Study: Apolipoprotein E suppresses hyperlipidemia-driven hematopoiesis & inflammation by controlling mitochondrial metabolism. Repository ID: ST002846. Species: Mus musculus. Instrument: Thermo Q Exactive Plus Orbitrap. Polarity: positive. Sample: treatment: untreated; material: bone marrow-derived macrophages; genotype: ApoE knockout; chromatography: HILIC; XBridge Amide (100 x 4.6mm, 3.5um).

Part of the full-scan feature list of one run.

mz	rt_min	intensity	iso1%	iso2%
245.074	8.56	2.3e5	-	-
118.093	8.56	2.0e5	-	-
224.094	8.56	1.9e5	-	-
118.101	8.56	1.8e5	-	-
118.073	8.56	1.4e5	-	-
61.029	8.56	1.3e5	-	-
314.138	8.56	1.3e5	-	-
204.157	8.56	1.2e5	-	-
333.132	8.56	1.1e5	-	-
351.157	8.56	1.1e5	-	-
288.087	8.56	1.1e5	-	-
119.093	8.56	8.7e4	-	-
352.124	8.56	8.7e4	-	-
244.053	8.56	7.8e4	-	-
82.026	8.56	6.0e4	-	-
127.086	8.56	5.7e4	-	-
251.185	8.56	5.6e4	-	-
223.092	8.59	2.0e5	-	-
168.044	8.59	1.8e5	-	-
263.085	8.59	1.5e5	-	-
203.076	8.59	1.4e5	-	-
158.165	8.59	1.3e5	-	-
104.071	8.62	4.5e5	-	-
307.095	8.62	2.0e5	-	-
316.136	8.62	1.8e5	-	-
106.086	8.62	1.8e5	-	-
211.012	8.62	1.3e5	-	-
295.036	8.62	9.6e4	-	-
139.018	8.62	7.9e4	-	-
133.099	8.62	5.5e4	-	-
248.149	8.65	5.8e5	-	-
169.986	8.65	5.2e5	-	-
164.128	8.65	2.0e5	-	-
332.955	8.65	1.5e5	-	-
260.027	8.65	1.1e5	-	-
239.977	8.65	6.1e4	-	-
202.969	8.68	6.9e5	-	-
241.154	8.68	5.3e5	-	-
276.144	8.68	2.8e5	-	-
246.022	8.68	2.8e5	-	-
189.030	8.68	2.6e5	-	-
259.892	8.68	1.8e5	-	-
150.000	8.68	1.4e5	-	-
282.119	8.68	1.3e5	-	-
276.001	8.68	1.3e5	-	-
149.956	8.68	9.1e4	-	-
115.087	8.68	8.5e4	-	-
205.999	8.68	8.4e4	-	-
168.123	8.68	5.9e4	-	-
242.079	8.70	7.9e5	10	-
237.979	8.70	6.4e5	-	-
375.098	8.70	6.2e5	14	-
348.930	8.70	6.1e5	-	-
156.042	8.70	4.5e5	-	-
310.974	8.70	3.6e5	-	-
402.097	8.70	3.5e5	-	-
304.061	8.70	2.8e5	-	-
187.958	8.70	2.3e5	-	-
195.996	8.70	2.3e5	-	-
331.060	8.70	2.3e5	-	-
446.134	8.70	1.7e5	-	-
398.032	8.70	1.7e5	-	-
291.975	8.70	1.7e5	-	-
435.989	8.70	1.5e5	-	-
267.962	8.70	1.5e5	-	-
261.946	8.70	1.4e5	-	-
511.900	8.70	1.3e5	-	-
230.044	8.70	1.1e5	-	-
350.110	8.70	1.0e5	-	-
346.071	8.70	9.3e4	-	-
126.005	8.70	8.5e4	-	-
360.087	8.70	8.4e4	-	-
376.051	8.73	4.7e5	-	-
126.016	8.73	3.4e5	-	-
332.110	8.73	2.8e5	-	-
539.021	8.73	2.8e5	-	-
286.105	8.73	2.0e5	-	-
252.040	8.73	1.9e5	-	-
285.934	8.73	1.8e5	-	-
359.922	8.73	1.6e5	-	-
473.945	8.73	1.6e5	-	-
350.927	8.73	1.4e5	-	-
126.039	8.73	1.4e5	-	-
393.077	8.73	1.2e5	-	-
126.012	8.73	9.3e4	-	-
233.078	8.73	7.6e4	-	-
127.021	8.76	7.5e5	-	-
165.930	8.76	4.2e5	-	-
126.029	8.76	1.8e5	-	-
320.075	8.76	1.5e5	-	-
126.073	8.76	1.2e5	-	-
84.911	8.76	1.1e5	-	-
126.018	8.79	6.7e5	-	-
223.972	8.79	3.5e5	-	-
201.926	8.79	2.9e5	-	-
79.987	8.79	2.7e5	-	-
625.851	8.79	2.5e5	-	-
163.972	8.79	2.2e5	-	-
370.066	8.79	1.4e5	-	-
126.006	8.79	1.3e5	-	-
